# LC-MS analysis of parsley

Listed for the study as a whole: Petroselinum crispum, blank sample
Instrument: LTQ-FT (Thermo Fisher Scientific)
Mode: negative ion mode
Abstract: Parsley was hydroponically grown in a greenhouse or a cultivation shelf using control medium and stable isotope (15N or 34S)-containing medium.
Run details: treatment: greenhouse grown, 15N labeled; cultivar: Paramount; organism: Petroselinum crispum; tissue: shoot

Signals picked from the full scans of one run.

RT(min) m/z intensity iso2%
9.69 386.9396 1.9e5 37
9.73 500.9201 2.1e5 54
9.84 272.9592 4.7e5 21
9.84 516.8973 3.9e5 35
9.90 646.8552 1.0e5 -
9.96 402.9170 3.5e5 -
9.96 288.9368 2.5e5 13
10.00 532.8750 3.4e5 23
10.00 418.8947 2.0e5 12
10.00 548.8529 1.5e5 13
10.81 716.6880 4.1e5 52
10.81 632.7275 3.9e5 45
10.81 800.6499 3.6e5 63
10.81 548.7664 3.5e5 38
10.81 464.8052 2.8e5 32
10.81 884.6109 2.6e5 74
10.81 380.8438 2.5e5 22
10.81 968.5730 2.0e5 85
10.81 296.8825 1.6e5 -
10.81 1052.5347 1.3e5 88
10.89 722.6445 1.3e5 -
10.89 806.6068 9.9e4 69
10.93 644.6405 1.1e5 57
11.08 470.7616 1.1e5 -
11.08 728.6007 1.0e5 -
11.12 722.6445 1.5e5 59
11.12 638.6840 1.4e5 45
11.12 554.7230 1.3e5 -
11.19 567.0418 1.6e5 -
11.25 716.6881 3.7e5 56
11.25 800.6495 2.9e5 61
11.25 884.6106 2.5e5 84
11.25 968.5716 1.5e5 88
11.37 722.6536 1.4e5 -
11.37 806.6159 1.3e5 69
11.37 600.7375 1.2e5 -
11.37 516.7765 1.1e5 -
11.37 890.5767 1.1e5 -
11.37 684.6987 1.1e5 -
11.45 632.7273 4.4e5 42
11.45 548.7663 4.2e5 41
11.45 464.8051 3.1e5 -
11.49 380.8438 2.5e5 32
11.49 296.8825 2.1e5 -
11.53 622.6987 1.5e5 -
11.53 706.6594 1.3e5 -
11.53 792.6181 1.3e5 -
11.53 790.6207 1.2e5 -
11.53 708.6572 1.1e5 -
11.53 624.6964 1.1e5 -
11.53 538.7375 1.1e5 -
11.53 876.5799 1.0e5 43
11.89 489.1720 3.7e5 -
11.89 295.1193 1.6e5 -
11.93 399.2159 1.8e5 -
12.10 327.1063 1.6e5 -
12.38 181.0713 1.3e5 -
12.38 227.0774 1.2e5 -
12.38 181.0720 1.0e5 -
12.41 343.1247 2.3e5 -
12.41 389.1300 1.3e5 -
12.45 549.1674 2.9e5 -
12.45 491.1746 1.7e5 -
12.45 503.1619 1.2e5 -
12.48 651.2117 2.4e5 5
12.48 581.1938 1.2e5 -
12.51 407.1173 7.3e5 2
12.54 911.2862 4.2e5 10
12.58 567.1537 6.0e6 3
12.58 1071.3230 7.6e5 11
12.58 669.1031 3.1e5 4
12.58 683.2042 1.1e5 6
12.58 1173.2732 1.1e5 19
12.61 669.2089 6.6e5 4
12.61 909.2706 2.8e5 -
12.61 741.2299 2.7e5 6
12.61 711.2202 1.3e5 7
12.65 509.1729 1.2e5 3
12.69 507.1573 1.1e5 -
12.73 377.1070 1.8e5 2
12.92 717.2072 1.3e5 -
12.96 909.2704 2.0e5 -
12.96 849.1663 1.3e5 -
12.99 747.2161 5.3e6 5
12.99 1089.3336 5.8e5 13
12.99 477.1465 2.6e5 -
12.99 691.1840 1.1e5 -
13.02 1431.4530 2.2e5 23
13.12 405.1014 5.8e6 1
13.19 387.1143 2.4e6 2
13.19 683.2248 1.8e6 5
13.19 341.1089 1.7e6 1
13.19 1071.3472 5.1e5 13
13.19 1025.3411 4.8e5 13
13.23 729.2294 6.6e6 6
13.23 1367.4608 1.9e5 21
13.34 549.1674 7.1e5 3
13.34 891.2826 4.5e5 8
13.37 719.2025 1.0e5 27
13.40 567.1545 1.3e5 -
13.43 875.2863 1.2e6 8
13.43 191.0555 5.3e5 -
13.43 1217.4033 1.6e5 22
13.46 533.1714 7.0e6 2
13.46 191.0561 9.6e5 -
13.46 1037.3387 5.3e5 12
13.50 695.2236 1.5e6 6
13.50 1199.3913 1.7e5 19
13.56 191.0562 1.5e6 1
13.59 191.0560 1.4e6 1
13.59 192.0590 1.4e5 -
13.63 383.1192 3.2e6 2
13.63 191.0556 1.3e6 2
13.63 665.2136 9.9e4 -
13.67 763.1903 1.6e5 5
13.70 191.0564 9.5e5 -
13.81 521.1720 2.9e5 3
13.84 209.0656 1.6e5 -
13.88 401.1300 1.2e5 -
13.88 683.2246 1.2e5 12
13.91 551.1823 1.1e6 3
13.91 1055.3501 1.5e5 15
13.94 713.2331 2.4e6 4
13.94 209.0668 1.3e6 -
13.94 419.1406 3.9e5 -
13.94 507.1931 2.3e5 -
13.94 1217.4024 2.3e5 -
13.94 603.1773 1.6e5 -
13.94 401.0937 1.3e5 -
13.98 679.1934 2.9e5 -
13.98 385.0988 1.3e5 -
13.98 1109.3600 1.1e5 -
13.98 947.3077 1.0e5 -
14.01 619.1720 5.2e5 4
14.01 605.1928 4.9e5 -
14.01 781.2232 2.8e5 6
14.01 643.1722 1.8e5 5
14.01 175.0245 1.7e5 -
14.04 337.0775 5.3e5 -
14.04 441.0885 1.9e5 -
14.04 795.2025 1.9e5 -
14.04 819.2028 1.6e5 9
14.04 175.0250 1.5e5 -
14.04 351.0570 1.2e5 -
14.04 943.2753 1.0e5 -
14.06 309.0677 2.2e5 4
14.51 203.0199 1.5e5 1
14.59 545.1351 5.2e5 3
15.00 475.1302 1.5e5 2
15.59 533.1355 2.1e5 -
16.71 475.1300 1.1e5 2
20.68 605.1929 3.5e5 7
20.68 337.0776 3.0e5 1
20.72 309.0677 3.2e5 -
20.72 619.1720 2.5e5 3
20.72 619.1423 1.9e5 -
25.74 541.0972 1.8e5 7
25.78 647.2030 1.7e5 4
26.09 661.1818 2.8e5 4
27.11 541.0971 4.2e5 6
27.15 295.1035 1.3e5 -
27.96 409.1713 2.8e5 -
27.96 807.2949 1.0e5 6
28.21 443.1221 1.0e6 2
28.50 407.1558 1.3e5 2
28.50 517.1593 1.0e5 3
28.71 409.1713 3.5e5 1
28.79 447.1505 3.1e5 1
29.00 539.1978 1.3e5 3
29.59 423.0603 1.1e5 4
29.84 407.1559 1.1e5 -
29.97 299.0774 1.2e5 -
29.97 361.1142 1.0e5 -
30.35 351.1298 1.0e5 2
30.52 363.1662 1.7e5 -
30.60 513.1825 2.0e5 2
30.64 409.1713 1.4e6 1
30.64 773.3433 4.7e5 6
30.64 363.1662 2.3e5 1
30.68 795.2915 2.9e5 7
30.87 541.2138 1.6e5 2
30.87 509.1879 1.1e5 3
30.99 431.1192 1.2e6 1
30.99 863.2450 2.9e5 9
30.99 651.2268 2.9e5 4
30.99 477.1251 2.5e5 2
31.14 727.1925 2.4e5 5
31.18 375.1661 2.4e5 1
31.41 475.1453 7.6e5 1
31.41 395.1924 1.3e5 -
31.41 839.3176 1.3e5 8
31.45 433.0987 2.6e5 2
31.45 363.1662 1.1e5 2
31.82 329.0880 1.1e5 -
31.94 411.1505 6.1e5 1
32.22 461.1299 1.4e5 2
32.22 301.0567 1.4e5 -
32.26 447.1139 8.5e5 2
32.51 489.2188 1.9e5 2
32.59 393.1767 1.4e5 -
